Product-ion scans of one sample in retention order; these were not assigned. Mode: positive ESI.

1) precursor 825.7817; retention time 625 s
239.2367	3
523.4715	3
524.4711	9
525.4781	18
526.4803	12
549.4886	13
550.4907	50
551.4935	100
552.4978	99
553.5067	35
554.5109	38
578.5198	12
579.5267	22
580.5291	20
808.7382	2

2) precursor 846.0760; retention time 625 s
184.0735	61
185.0769	18
525.4856	15
547.4752	10
547.4939	9
548.4720	8
549.4919	7
551.4926	8
552.4931	16
573.4727	15
573.4975	9
574.4912	19
575.4941	6
575.5060	17
661.5742	8
661.6086	100
810.6846	12
828.7221	10

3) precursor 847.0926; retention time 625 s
135.1192	1
184.0741	4
237.2210	5
547.4702	39
549.4902	34
550.4888	3
573.4905	42
575.5042	100
576.4948	2
577.5124	12
601.5158	8
603.5408	2
661.6124	23
662.6154	8
662.6513	2
811.7297	2
829.7023	2
829.7240	7

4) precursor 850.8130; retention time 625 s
239.2376	2
265.2532	2
266.2559	2
549.4874	28
550.4910	70
551.4941	71
552.5069	22
553.5101	22
575.5038	35
576.5057	88
577.5090	100
578.5211	65
579.5240	71
603.5344	2
604.5387	10
605.5419	14
833.7505	10
848.0438	5

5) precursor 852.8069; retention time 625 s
549.4872	6
550.4883	23
551.4946	49
552.4990	59
553.5030	42
554.5120	13
555.5181	7
575.5008	6
576.5070	27
577.5103	66
578.5146	100
579.5207	98
580.5273	52
581.5297	34
605.5421	4
606.5451	8
607.5475	4
835.7593	7

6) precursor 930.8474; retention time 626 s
83.0870	1
100.1133	12
184.0734	1
872.7151	2
927.8400	1
930.8436	100

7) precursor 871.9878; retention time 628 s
184.0730	100
185.0760	7
195.0379	4
264.2676	6
266.2809	5
537.5098	9
573.4865	9
574.4877	14
575.4954	4
576.5289	9
598.5038	4
599.4966	11
600.5036	14
600.5219	5
687.6356	16
813.6782	11

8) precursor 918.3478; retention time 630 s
611.9241	1
612.8842	15
613.8902	100
614.8964	15
915.4001	1
918.3491	82

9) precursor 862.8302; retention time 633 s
239.2377	2
251.2380	2
265.2534	4
313.2746	2
339.2900	2
549.4881	16
561.4888	5
561.7024	2
563.5010	100
565.5185	28
575.5021	58
577.5170	77
589.5169	88
591.5328	48
603.5341	47
617.5495	5
845.7590	11
860.0150	5

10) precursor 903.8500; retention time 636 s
265.2540	4
266.2570	2
339.2914	3
340.2937	2
575.5054	2
576.5057	3
601.5161	1
601.6032	1
602.5228	3
602.6017	3
603.5327	75
604.5359	100
605.5550	2
606.5489	3
632.5697	3
868.7834	2
886.7930	15
900.9170	3

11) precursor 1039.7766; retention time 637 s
180.0883	1
181.0261	3
181.1310	2
184.0694	3
184.0857	1
195.0371	17
603.5345	2
845.6440	3
845.6651	12
845.6885	7
851.7785	3
851.7985	4
852.7612	3
877.7880	9
881.7576	100
882.8212	2
986.7433	2
986.7654	1

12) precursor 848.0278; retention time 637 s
184.0748	13
311.2518	6
547.4592	11
547.4875	8
548.4764	55
549.4828	25
549.5020	8
550.4870	31
573.4912	39
574.4875	43
575.4761	9
575.4988	49
576.5074	100
577.5059	10
602.5284	15
662.6143	77
663.6161	15
830.7135	22

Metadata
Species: Mus musculus
This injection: treatment: control diet; time: 36 weeks of age; method: QTOF positive mode; genotype: ob/+ heterozygote; strain: BTBR; material: sciatic nerve
Title: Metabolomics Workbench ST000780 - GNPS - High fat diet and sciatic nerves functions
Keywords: Metabolomics Workbench, ST000780, MS analysis
